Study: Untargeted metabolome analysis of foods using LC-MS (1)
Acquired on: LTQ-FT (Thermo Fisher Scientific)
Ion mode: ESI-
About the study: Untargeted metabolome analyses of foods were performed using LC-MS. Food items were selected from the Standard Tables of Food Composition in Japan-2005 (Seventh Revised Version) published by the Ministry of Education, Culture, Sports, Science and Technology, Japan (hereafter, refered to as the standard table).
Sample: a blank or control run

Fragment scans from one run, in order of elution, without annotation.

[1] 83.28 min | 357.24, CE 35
mass: [201.06,215.03,229.16,231.01,243.06,245.11,257.22,259.28,263.23,269.24,271.22,285.20,287.40,297.45,311.13,313.20,321.34,323.40,325.30,339.24,339.95,341.36]
intensity: [2,2,2,1,2,1,3,1,2,2,3,4,1,2,2,3,2,11,1,100,1,13]

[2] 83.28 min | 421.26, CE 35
mass: [156.98,198.92,229.35,257.03,269.08,283.31,297.15,299.18,325.29,339.37,341.22,353.14,357.25,362.17,365.29,375.11,376.65,377.35,389.55,402.79,403.44,404.05]
intensity: [12,27,13,11,16,20,13,10,58,22,8,15,95,26,10,99,36,11,16,43,100,18]

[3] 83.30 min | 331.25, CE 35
mass: [269.09,285.23,313.27,315.28]
intensity: [2,2,100,2]

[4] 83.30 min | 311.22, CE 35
mass: [170.03,171.08,182.97,183.98,195.12,197.18,198.04,211.24,212.11,225.14,243.03,247.40,249.27,253.20,255.25,265.35,267.19,272.91,283.29,293.22,294.04,311.21]
intensity: [2,2,85,13,2,9,4,3,2,4,5,6,22,4,2,2,22,2,4,100,2,11]

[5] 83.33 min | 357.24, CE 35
mass: [187.16,213.08,227.16,229.14,243.20,257.19,261.31,269.08,271.26,283.41,285.25,297.10,299.28,311.07,313.25,315.14,321.02,323.33,325.39,339.28,340.13,341.30]
intensity: [2,2,2,2,3,2,2,2,4,3,4,4,4,1,3,3,1,15,2,100,2,14]

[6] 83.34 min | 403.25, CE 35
mass: [154.88,159.03,199.38,272.87,313.39,315.61,337.30,338.01,339.28,340.16,351.50,357.00,358.67,359.36,367.29,368.15,369.48,385.30,387.91,400.96]
intensity: [2,3,4,2,6,10,3,3,36,7,4,84,15,2,23,5,2,100,2,3]

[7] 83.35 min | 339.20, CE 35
mass: [183.02,183.93,197.05,197.99,253.20,295.06,311.60,321.27,323.35,339.50]
intensity: [21,2,3,2,2,3,4,100,13,3]

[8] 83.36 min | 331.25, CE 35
mass: [313.34,315.37]
intensity: [100,3]

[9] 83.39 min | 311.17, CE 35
mass: [169.96,182.97,184.06,197.17,211.34,212.08,225.19,226.03,227.19,239.28,242.39,243.17,247.28,249.29,253.04,267.22,269.06,283.34,292.53,293.19,295.10,311.31]
intensity: [4,100,17,9,3,3,4,2,6,5,2,5,5,13,3,31,4,3,3,94,4,17]

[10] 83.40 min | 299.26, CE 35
mass: [108.84,170.88,183.11,200.08,205.20,211.25,233.34,237.18,239.23,253.43,254.56,255.33,256.44,262.09,263.15,263.83,267.22,269.18,271.34,281.31,283.25,284.13]
intensity: [5,5,8,9,5,3,5,12,5,40,16,26,5,6,18,17,5,4,7,100,32,5]

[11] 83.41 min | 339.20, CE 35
mass: [169.89,183.00,184.00,196.97,197.97,211.26,212.19,229.29,267.37,283.09,293.78,295.05,321.26,322.00,323.30,339.24]
intensity: [2,23,4,1,1,1,2,1,1,1,2,4,100,3,25,3]

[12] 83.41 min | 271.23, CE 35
mass: [93.00,129.89,155.22,157.79,173.08,179.20,197.29,209.05,210.81,213.85,225.08,225.71,226.91,227.67,228.96,235.01,242.29,243.91,251.16,253.16,255.13,271.02]
intensity: [3,3,3,3,5,2,2,6,2,3,39,7,41,4,4,7,6,2,4,100,29,4]

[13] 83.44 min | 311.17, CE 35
mass: [170.04,183.00,184.09,197.10,198.05,211.18,225.18,227.06,239.36,240.13,241.31,243.22,247.21,249.30,252.85,253.52,255.51,267.25,275.17,283.32,293.22,311.32]
intensity: [6,100,17,9,5,2,4,4,5,3,4,3,5,10,2,2,5,27,2,4,87,18]

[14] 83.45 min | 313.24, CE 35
mass: [183.12,185.13,197.20,199.00,211.00,219.03,227.00,229.10,239.36,241.14,249.18,251.31,253.55,255.35,267.26,267.97,269.21,277.31,285.22,293.19,295.24,297.21]
intensity: [11,13,17,11,5,2,6,2,3,13,8,17,7,2,14,3,46,4,2,4,100,27]

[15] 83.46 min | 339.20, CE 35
mass: [183.00,197.08,210.99,212.25,251.41,271.28,295.28,297.05,321.25,321.98,323.33,339.31]
intensity: [22,2,1,2,1,3,7,1,100,2,20,3]

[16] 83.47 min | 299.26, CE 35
mass: [129.93,142.81,156.87,182.90,185.30,204.98,225.34,227.21,237.26,239.11,253.38,255.14,257.03,261.70,263.11,263.85,266.21,271.24,272.20,279.21,281.24,283.24]
intensity: [9,6,3,5,5,6,8,5,26,4,33,66,4,25,12,13,6,10,9,5,100,42]

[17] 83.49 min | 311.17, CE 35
mass: [169.98,183.00,184.05,197.16,197.99,209.22,212.13,225.17,225.98,227.24,239.17,243.04,247.27,249.32,253.16,265.20,267.37,268.24,269.32,293.24,295.03,311.29]
intensity: [4,94,14,5,4,3,3,11,3,3,9,3,4,11,10,3,32,3,5,100,3,13]

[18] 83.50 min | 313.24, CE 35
mass: [92.95,183.37,185.06,186.09,197.25,199.10,213.40,233.08,235.26,239.27,249.18,251.32,253.16,257.29,265.04,267.27,269.22,270.67,292.99,295.16,296.12,297.34]
intensity: [4,8,6,4,13,7,5,3,6,5,6,42,33,4,3,13,44,5,4,100,3,10]

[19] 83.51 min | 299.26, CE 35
mass: [131.69,143.02,171.28,183.08,185.23,195.44,201.04,220.91,227.14,233.00,237.22,239.29,253.29,255.26,262.75,263.85,267.24,269.57,281.30,282.31,283.28,299.40]
intensity: [5,3,6,5,6,5,5,5,4,4,17,10,21,27,11,15,6,4,100,4,18,6]

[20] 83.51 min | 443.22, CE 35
mass: [175.72,178.89,191.38,237.14,277.29,312.23,313.39,327.35,335.46,337.14,349.11,353.32,387.38,388.41,397.27,398.41,399.30,400.36,404.99,415.28,424.60,425.42]
intensity: [10,11,8,9,8,12,11,13,16,9,11,25,100,12,30,20,20,9,9,12,26,32]

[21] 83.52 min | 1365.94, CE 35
mass: [1286.56,1305.68]
intensity: [100,40]

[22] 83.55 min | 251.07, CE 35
mass: [75.01,80.88,84.90,108.97,127.15,140.96,169.21,178.22,183.14,195.04,206.93,208.07,209.14,214.89,223.20,224.16,230.16,231.03,233.07,235.15,237.50,251.10]
intensity: [5,4,6,7,3,5,6,4,4,25,18,7,15,9,16,10,5,6,27,5,4,100]

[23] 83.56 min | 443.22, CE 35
mass: [155.27,209.34,239.41,249.38,253.53,279.48,319.44,335.35,337.20,353.50,369.84,379.20,387.45,389.52,397.07,399.80,407.14,414.30,421.82,424.26,425.27,426.15]
intensity: [8,5,5,7,4,4,6,8,5,34,7,10,42,12,35,28,13,6,6,19,100,9]

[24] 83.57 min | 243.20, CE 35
mass: [86.90,149.11,163.04,169.28,170.14,174.86,181.30,183.49,195.01,197.23,199.22,201.11,203.23,207.10,207.87,211.05,213.17,214.94,223.35,225.28,226.06,227.21]
intensity: [2,4,1,2,2,2,9,2,1,59,16,7,4,12,1,2,4,4,2,100,14,22]

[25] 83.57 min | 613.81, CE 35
mass: [206.97,269.19,387.40,397.35,399.74,436.40,461.11,479.03,506.79,523.46,524.71,527.29,538.89,541.25,546.18,560.74,567.11,569.15,570.10,595.06,596.79,599.04]
intensity: [16,23,15,17,27,16,21,19,55,35,78,13,15,25,40,13,16,92,13,100,59,24]

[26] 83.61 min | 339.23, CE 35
mass: [182.95,184.03,191.08,197.07,198.02,198.99,271.34,275.31,293.32,295.23,297.13,320.04,321.28,323.21,325.03,339.30]
intensity: [24,3,2,1,2,1,1,2,2,6,1,1,100,19,2,3]

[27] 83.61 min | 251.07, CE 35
mass: [85.15,92.97,124.07,139.28,143.92,149.10,155.32,160.83,179.05,183.29,195.18,205.24,207.24,208.57,209.30,214.88,215.90,223.15,231.71,233.25,235.29,251.10]
intensity: [10,9,6,8,14,4,9,11,5,27,34,9,22,9,28,53,10,24,23,18,5,100]

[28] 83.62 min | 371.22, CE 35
mass: [183.03,245.26,255.39,257.15,258.01,259.11,271.06,277.51,285.35,289.19,299.25,301.13,303.10,311.40,313.35,325.29,327.41,335.18,337.22,342.59,353.19,355.32]
intensity: [3,1,1,1,1,2,2,1,3,1,1,2,1,3,4,5,2,6,2,1,100,10]

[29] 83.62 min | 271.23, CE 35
mass: [92.92,130.01,147.12,157.09,165.01,169.10,183.08,196.75,209.01,211.37,225.18,227.05,228.89,235.10,237.14,239.40,241.31,243.02,249.35,253.15,254.04,255.21]
intensity: [4,9,3,2,2,14,5,2,10,3,37,22,2,15,1,7,3,4,2,100,9,46]

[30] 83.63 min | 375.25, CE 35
mass: [146.72,151.00,170.87,239.14,271.17,281.18,285.24,303.20,312.97,313.61,316.89,317.57,325.30,329.15,331.29,339.13,343.29,347.27,356.08,357.20,358.12,358.98]
intensity: [4,4,5,10,5,5,3,4,5,8,3,6,3,13,14,8,22,8,10,100,4,7]

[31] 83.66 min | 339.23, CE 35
mass: [182.98,184.19,271.22,276.04,277.09,281.48,293.27,295.14,303.19,321.30,323.27,339.25]
intensity: [24,3,2,1,2,1,1,2,1,100,20,4]

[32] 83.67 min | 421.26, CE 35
mass: [163.09,269.31,281.43,321.52,325.31,329.03,339.28,344.98,352.19,352.89,353.52,357.37,359.32,374.95,376.83,379.29,385.15,393.49,403.39,404.33,405.54,411.55]
intensity: [5,7,14,9,63,4,36,6,5,14,7,98,6,31,5,8,9,7,100,8,12,10]

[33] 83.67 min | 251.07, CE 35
mass: [95.01,96.79,112.90,122.98,146.25,150.06,153.08,167.01,179.17,183.16,193.11,195.18,205.14,206.31,207.12,209.17,221.98,223.16,224.12,233.21,235.26,251.15]
intensity: [9,19,6,10,6,19,17,8,9,14,24,27,9,10,15,59,41,24,13,100,6,88]

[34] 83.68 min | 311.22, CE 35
mass: [92.95,170.07,182.97,183.90,197.02,199.22,211.43,224.98,226.11,227.21,239.14,247.21,249.13,253.29,265.17,267.31,269.29,275.06,283.32,293.24,295.10,311.26]
intensity: [2,5,100,19,15,2,4,4,2,3,6,7,17,9,2,20,3,3,3,89,2,16]

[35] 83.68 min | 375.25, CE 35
mass: [183.22,213.30,231.17,232.65,275.01,306.95,311.15,313.79,321.11,325.59,327.16,329.10,331.28,337.96,339.21,341.26,343.24,345.30,355.13,357.26,358.17,359.62]
intensity: [2,2,4,2,2,3,5,4,5,2,11,16,4,7,15,3,30,2,13,100,9,6]

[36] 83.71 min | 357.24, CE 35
mass: [171.13,199.25,201.11,229.19,231.14,243.25,255.12,257.22,259.25,269.28,271.32,285.33,299.20,313.20,315.41,321.29,323.34,329.58,339.28,341.32]
intensity: [1,2,2,2,2,2,1,2,2,3,4,2,3,3,2,1,12,2,100,10]

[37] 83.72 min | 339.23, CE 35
mass: [170.08,183.05,184.08,197.04,227.35,245.36,271.33,275.37,295.25,303.32,321.27,323.31,339.22]
intensity: [1,24,4,3,2,1,2,2,4,2,100,18,6]

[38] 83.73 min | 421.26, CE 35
mass: [153.06,154.90,204.89,240.34,299.21,321.43,323.40,325.36,335.48,339.31,341.25,353.20,357.22,359.68,363.06,375.02,377.06,380.20,390.35,393.54,403.36,404.96]
intensity: [4,10,5,6,11,18,13,40,4,21,15,4,100,5,7,51,9,5,7,7,87,6]

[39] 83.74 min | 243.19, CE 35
mass: [142.84,149.07,171.46,172.98,174.95,181.18,197.27,199.10,200.22,205.06,207.34,223.23,225.13,225.91,227.18]
intensity: [2,1,1,2,8,4,36,13,2,2,10,4,100,11,6]

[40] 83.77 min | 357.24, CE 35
mass: [129.07,171.00,215.02,227.15,229.12,231.07,243.15,245.32,257.14,269.21,271.26,273.36,285.22,299.36,313.37,315.28,323.24,325.30,339.27,340.07,341.30]
intensity: [1,2,1,1,2,1,3,2,2,2,3,2,3,2,3,2,11,1,100,2,12]

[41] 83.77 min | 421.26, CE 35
mass: [227.29,264.89,275.15,283.45,321.26,325.39,333.23,335.22,339.43,341.15,343.06,357.34,374.74,375.57,376.19,377.25,383.34,384.36,385.26,386.05,389.41,403.22]
intensity: [4,5,5,4,7,25,7,5,23,4,7,77,25,15,4,5,6,8,6,10,8,100]

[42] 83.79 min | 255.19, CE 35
mass: [93.05,98.95,111.02,113.01,125.15,142.97,155.00,157.15,167.12,181.06,183.30,187.03,191.05,193.18,195.27,197.27,208.87,211.20,237.26,238.19,239.12,255.14]
intensity: [2,1,2,4,3,2,4,2,2,5,5,2,8,2,4,4,2,73,100,9,2,1]

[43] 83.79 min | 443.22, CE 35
mass: [171.12,215.16,225.14,259.07,277.23,311.33,329.14,348.93,353.32,355.20,380.47,387.33,388.48,389.32,395.57,397.61,398.47,399.24,407.52,415.37,425.04,425.89]
intensity: [15,15,10,9,11,17,12,9,13,14,9,100,31,43,9,16,10,13,17,16,60,34]

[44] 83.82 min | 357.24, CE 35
mass: [201.04,215.23,229.00,241.30,245.21,255.07,257.26,259.34,285.29,295.25,297.36,299.25,313.23,321.33,323.36,339.31,341.31]
intensity: [1,1,2,1,2,2,3,1,3,1,2,3,3,3,10,100,10]

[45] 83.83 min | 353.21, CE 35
mass: [183.17,199.17,211.13,225.10,239.26,241.15,243.02,259.21,265.05,281.16,283.31,285.22,293.45,295.27,309.26,311.22,317.33,335.26,336.30,337.35,338.20,353.29]
intensity: [2,2,1,2,2,6,2,13,3,1,1,2,1,3,5,3,6,100,12,23,3,1]

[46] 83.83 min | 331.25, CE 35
mass: [171.00,198.88,251.04,253.30,259.84,261.24,265.10,269.14,275.15,277.40,285.10,286.92,291.04,293.45,294.23,295.07,303.24,311.35,313.32,314.03]
intensity: [2,4,4,2,2,2,2,4,1,2,11,2,1,1,2,5,1,1,100,1]

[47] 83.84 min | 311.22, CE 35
mass: [169.85,171.03,183.03,184.02,196.95,198.07,211.18,211.97,223.27,225.07,227.04,239.06,247.25,249.26,253.26,255.22,267.27,269.21,279.32,292.69,293.34,311.34]
intensity: [10,2,100,16,9,7,2,3,2,3,3,6,6,17,3,3,14,7,3,7,74,24]

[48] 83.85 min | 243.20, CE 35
mass: [76.74,92.83,107.20,130.00,131.07,154.94,156.64,163.10,165.10,166.78,167.44,174.90,181.19,184.93,197.31,199.20,207.26,210.87,225.20,225.94,227.31,236.85]
intensity: [3,4,2,1,2,3,6,6,2,1,1,6,8,3,60,17,26,2,100,44,34,1]

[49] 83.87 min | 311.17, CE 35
mass: [139.14,183.00,184.06,195.14,197.12,198.41,209.25,211.22,212.02,225.20,239.19,247.13,249.34,253.16,265.37,267.22,268.11,269.30,283.32,293.23,295.00,311.25]
intensity: [2,94,17,2,14,5,5,3,4,3,8,6,20,4,3,28,3,4,3,100,5,16]

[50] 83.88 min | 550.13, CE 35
mass: [166.97,190.97,200.74,201.88,219.93,262.94,279.96,299.15,308.86,327.43,412.01,434.40,437.34,454.21,472.97,491.06,501.48,504.08,505.51,514.16,532.23,540.51]
intensity: [5,8,6,21,68,8,7,6,4,11,16,11,8,100,6,9,6,35,12,41,55,14]

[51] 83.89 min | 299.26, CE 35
mass: [92.89,98.98,182.95,184.97,197.45,199.29,221.40,224.97,226.84,237.37,239.22,253.27,255.27,261.89,263.01,263.93,266.90,271.18,281.25,281.93,283.27,285.04]
intensity: [3,7,5,17,3,6,11,4,3,21,18,34,25,18,17,20,3,3,100,3,34,3]

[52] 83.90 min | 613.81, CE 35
mass: [258.96,283.01,341.29,356.81,412.23,441.19,467.27,517.20,518.33,528.50,539.23,540.71,543.31,557.32,567.07,568.03,572.10,572.97,586.08,586.82,604.34,609.90]
intensity: [16,19,16,37,45,24,45,61,33,33,36,45,44,51,72,25,28,69,19,30,25,100]

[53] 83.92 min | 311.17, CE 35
mass: [129.03,153.14,169.97,183.06,183.99,197.00,198.08,199.12,213.03,225.12,227.06,239.18,240.44,242.95,247.42,249.33,253.24,267.27,269.20,283.37,293.18,311.20]
intensity: [3,3,4,100,24,11,9,3,3,8,3,6,3,8,4,24,3,20,9,3,81,13]

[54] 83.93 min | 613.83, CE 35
mass: [220.87,263.27,326.97,331.00,360.91,418.29,429.12,485.41,496.58,516.89,518.06,540.86,551.75,557.21,561.50,567.30,570.52,578.23,584.07,586.26,595.11,604.38]
intensity: [15,8,7,20,15,10,6,11,11,26,17,13,8,39,10,100,28,10,17,12,29,13]

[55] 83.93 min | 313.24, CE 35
mass: [185.05,185.90,197.29,199.22,211.20,213.34,231.03,251.25,253.20,257.06,265.05,267.25,268.79,269.43,274.86,285.34,293.06,294.54,295.25,296.33,297.42,313.18]
intensity: [11,4,21,8,5,4,3,16,8,2,2,3,4,19,2,2,3,5,100,3,11,6]

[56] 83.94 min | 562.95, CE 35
mass: [319.95,373.32,411.15,429.38,467.18,470.18,476.49,488.10,491.31,500.91,502.42,503.49,508.43,513.85,516.17,517.92,519.23,537.48,540.01,543.27,545.12,547.55]
intensity: [44,78,64,62,59,34,38,50,47,41,78,53,28,59,97,70,100,33,32,36,95,41]

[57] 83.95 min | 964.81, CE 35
mass: [647.06,791.88,800.32,895.98,926.77,946.40,947.98]
intensity: [21,44,57,96,100,65,48]

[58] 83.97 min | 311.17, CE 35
mass: [170.10,183.07,184.04,184.85,197.00,198.06,211.07,225.14,225.86,237.12,243.23,247.31,249.31,253.14,265.12,267.24,268.00,269.18,275.06,282.98,293.26,311.25]
intensity: [7,100,23,3,7,8,3,3,3,3,5,6,13,2,2,21,2,3,2,5,83,19]

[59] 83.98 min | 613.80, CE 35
mass: [231.38,264.97,285.30,375.64,402.13,459.31,484.31,509.00,516.54,517.31,549.88,567.20,568.40,570.15,577.15,578.13,583.68,585.17,595.38,596.04,605.27,613.80]
intensity: [23,45,28,22,21,29,21,25,49,38,38,100,52,27,46,61,27,37,82,50,78,28]

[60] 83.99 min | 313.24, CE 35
mass: [182.91,185.02,186.16,197.23,199.05,211.11,213.01,227.02,233.43,249.59,251.19,253.28,255.98,267.72,269.12,274.18,283.58,285.23,293.19,295.18,297.43,313.08]
intensity: [6,9,4,6,10,2,4,2,2,3,10,23,2,4,36,2,4,3,3,100,4,4]

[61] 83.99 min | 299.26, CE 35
mass: [92.97,149.85,171.32,179.94,225.21,237.36,239.12,241.22,245.01,253.02,255.14,256.81,262.01,263.46,264.28,265.21,271.19,278.94,281.14,282.22,283.13,284.37]
intensity: [3,3,8,3,11,8,7,3,5,29,24,6,4,16,4,5,6,7,100,16,15,7]

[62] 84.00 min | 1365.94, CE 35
mass: [924.24,1138.27,1206.19,1345.44,1366.22]
intensity: [33,44,55,100,28]

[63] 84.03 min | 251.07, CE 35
mass: [82.88,85.04,93.13,96.86,109.78,143.30,150.97,153.12,166.96,169.24,183.06,195.33,205.24,207.08,209.22,214.96,221.22,223.18,223.95,233.15,236.33,251.17]
intensity: [2,3,7,11,3,3,4,3,7,2,8,7,5,31,3,4,2,30,9,30,7,100]
